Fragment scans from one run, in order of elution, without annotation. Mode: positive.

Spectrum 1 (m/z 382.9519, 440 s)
381.032 -- 1000
345.053 -- 433
347.052 -- 382
348.045 -- 130
346.056 -- 87
349.050 -- 82
245.942 -- 63
136.051 -- 58
184.076 -- 58
305.673 -- 58

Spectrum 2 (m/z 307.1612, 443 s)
149.022 -- 1000
305.154 -- 164
150.027 -- 116
177.052 -- 68
203.175 -- 44
185.128 -- 42
304.975 -- 42
173.095 -- 41
149.070 -- 40

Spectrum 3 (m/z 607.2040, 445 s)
329.171 -- 1000
301.139 -- 824
330.174 -- 218
302.143 -- 169
605.419 -- 130
223.161 -- 71
458.846 -- 64
604.334 -- 63
302.008 -- 60
307.200 -- 59

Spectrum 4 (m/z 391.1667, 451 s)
147.116 -- 1000
149.128 -- 983
347.246 -- 966
167.032 -- 881
195.020 -- 881
355.027 -- 881
148.992 -- 864
330.171 -- 864
220.068 -- 847
315.153 -- 847

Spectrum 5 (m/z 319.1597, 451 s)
281.186 -- 1000
317.209 -- 414
147.114 -- 240
288.990 -- 222
205.080 -- 207
317.117 -- 207
262.069 -- 188
299.203 -- 181
213.168 -- 174
247.084 -- 174

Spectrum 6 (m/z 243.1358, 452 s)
213.138 -- 1000
186.112 -- 783
228.159 -- 661
171.087 -- 407
229.159 -- 392
172.096 -- 291
200.129 -- 291
131.066 -- 286
201.127 -- 280
169.093 -- 275

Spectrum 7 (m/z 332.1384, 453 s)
149.022 -- 1000
167.033 -- 203
150.025 -- 165
330.177 -- 77
249.109 -- 61
196.141 -- 58
167.086 -- 52
152.014 -- 51
168.039 -- 47
120.096 -- 45

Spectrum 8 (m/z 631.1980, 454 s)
353.171 -- 1000
301.139 -- 483
271.090 -- 356
354.174 -- 225
189.015 -- 124
302.142 -- 76
75.106 -- 68
226.953 -- 68
375.180 -- 66
188.987 -- 64

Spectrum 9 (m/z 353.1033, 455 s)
271.094 -- 1000
189.015 -- 397
272.097 -- 159
171.003 -- 56
190.018 -- 48

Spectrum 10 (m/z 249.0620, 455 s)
149.022 -- 1000
150.026 -- 139
153.022 -- 135
102.991 -- 133
167.033 -- 126
93.991 -- 104
222.992 -- 91
205.983 -- 76
222.124 -- 71
144.020 -- 67

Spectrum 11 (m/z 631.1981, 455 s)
353.170 -- 1000
301.140 -- 399
271.093 -- 332
354.173 -- 306
189.014 -- 249
371.193 -- 116
171.003 -- 90
299.191 -- 81
594.041 -- 81
303.149 -- 67

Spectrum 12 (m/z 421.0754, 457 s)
353.171 -- 1000
354.171 -- 347
189.014 -- 235
271.091 -- 179
355.178 -- 137
257.004 -- 122
261.155 -- 98
343.227 -- 98
349.790 -- 92
353.241 -- 89

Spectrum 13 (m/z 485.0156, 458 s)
403.227 -- 1000
483.041 -- 951
204.980 -- 918
220.940 -- 885
407.124 -- 869
483.146 -- 869
205.111 -- 820
221.999 -- 787
227.119 -- 770
438.688 -- 770

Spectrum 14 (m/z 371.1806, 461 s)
369.268 -- 1000
329.235 -- 563
235.147 -- 437
338.161 -- 437
148.951 -- 428
189.161 -- 428
215.145 -- 428
268.264 -- 428
185.146 -- 420
230.928 -- 420

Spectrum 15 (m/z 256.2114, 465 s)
145.098 -- 1000
189.159 -- 964
173.132 -- 946
144.093 -- 909
143.108 -- 855
195.910 -- 855
239.150 -- 855
171.112 -- 818
192.080 -- 800
137.096 -- 709

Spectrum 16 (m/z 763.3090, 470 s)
636.355 -- 1000
637.361 -- 496
448.281 -- 434
628.864 -- 163
442.295 -- 156
524.237 -- 146
468.535 -- 137
639.362 -- 130
347.265 -- 127
138.059 -- 125

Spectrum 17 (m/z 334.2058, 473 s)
196.132 -- 1000
126.053 -- 405
332.261 -- 369
332.221 -- 333
136.081 -- 318
252.169 -- 287
302.270 -- 282
250.195 -- 267
156.885 -- 251
180.102 -- 251

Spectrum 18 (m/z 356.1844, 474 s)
288.918 -- 1000
266.998 -- 835
220.933 -- 816
354.266 -- 777
315.223 -- 719
192.132 -- 651
307.869 -- 631
312.973 -- 602
144.102 -- 592
339.150 -- 582

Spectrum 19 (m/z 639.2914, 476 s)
351.173 -- 1000
333.163 -- 543
353.170 -- 446
335.160 -- 225
334.169 -- 157
189.032 -- 143
352.179 -- 125
354.176 -- 78
275.160 -- 69
301.140 -- 69

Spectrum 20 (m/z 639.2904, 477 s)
351.173 -- 1000
353.170 -- 583
352.177 -- 362
333.161 -- 263
354.171 -- 95
301.138 -- 78
335.162 -- 75
353.264 -- 69
334.167 -- 68
343.190 -- 68

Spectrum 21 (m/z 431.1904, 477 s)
226.948 -- 1000
373.203 -- 752
391.215 -- 619
428.237 -- 540
389.745 -- 496
362.925 -- 487
429.333 -- 478
251.090 -- 451
369.264 -- 451
173.043 -- 434

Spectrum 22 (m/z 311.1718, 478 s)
309.219 -- 1000
271.241 -- 768
119.079 -- 638
309.133 -- 580
161.130 -- 471
242.918 -- 449
107.086 -- 435
175.144 -- 406
279.140 -- 406
121.099 -- 399

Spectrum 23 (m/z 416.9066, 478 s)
381.010 -- 1000
379.014 -- 460
383.004 -- 308
382.014 -- 211
414.263 -- 107
384.020 -- 91
149.024 -- 89
233.180 -- 89
392.156 -- 88
205.105 -- 81

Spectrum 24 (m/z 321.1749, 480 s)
149.023 -- 1000
319.133 -- 716
319.222 -- 607
301.210 -- 450
283.197 -- 419
177.052 -- 358
249.157 -- 280
166.043 -- 271
304.030 -- 240
197.120 -- 232

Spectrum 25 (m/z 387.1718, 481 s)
259.130 -- 1000
385.277 -- 212
385.250 -- 204
331.329 -- 186
260.132 -- 157
385.213 -- 157
345.200 -- 149
149.024 -- 137
218.128 -- 129
309.207 -- 127

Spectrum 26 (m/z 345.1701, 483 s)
343.185 -- 1000
343.227 -- 393
301.218 -- 212
189.083 -- 197
185.131 -- 182
187.113 -- 182
170.103 -- 164
189.121 -- 164
233.154 -- 162
203.142 -- 143

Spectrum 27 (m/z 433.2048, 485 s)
356.252 -- 1000
226.948 -- 994
347.218 -- 927
415.280 -- 795
415.032 -- 638
430.392 -- 590
101.003 -- 494
227.951 -- 452
416.326 -- 446
431.264 -- 446

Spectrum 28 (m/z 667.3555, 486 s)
345.237 -- 1000
346.243 -- 374
343.222 -- 218
321.235 -- 170
344.228 -- 166
226.952 -- 163
301.140 -- 131
192.938 -- 129
276.927 -- 120
367.207 -- 118

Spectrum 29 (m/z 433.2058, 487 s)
415.278 -- 1000
347.221 -- 749
356.251 -- 717
226.948 -- 642
415.034 -- 615
431.276 -- 519
431.339 -- 519
417.023 -- 417
373.202 -- 412
411.281 -- 374

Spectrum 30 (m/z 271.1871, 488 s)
149.130 -- 1000
163.146 -- 289
107.082 -- 269
159.115 -- 255
147.117 -- 235
215.177 -- 220
135.115 -- 210
123.116 -- 209
150.134 -- 206
121.101 -- 201

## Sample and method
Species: Cyanobacteria
Mass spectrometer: maXis
Preparation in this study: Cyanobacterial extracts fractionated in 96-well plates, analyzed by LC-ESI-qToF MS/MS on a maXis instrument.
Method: LC-ESI-qToF MS/MS, maXis
Project: Cyanobacteria
Accession: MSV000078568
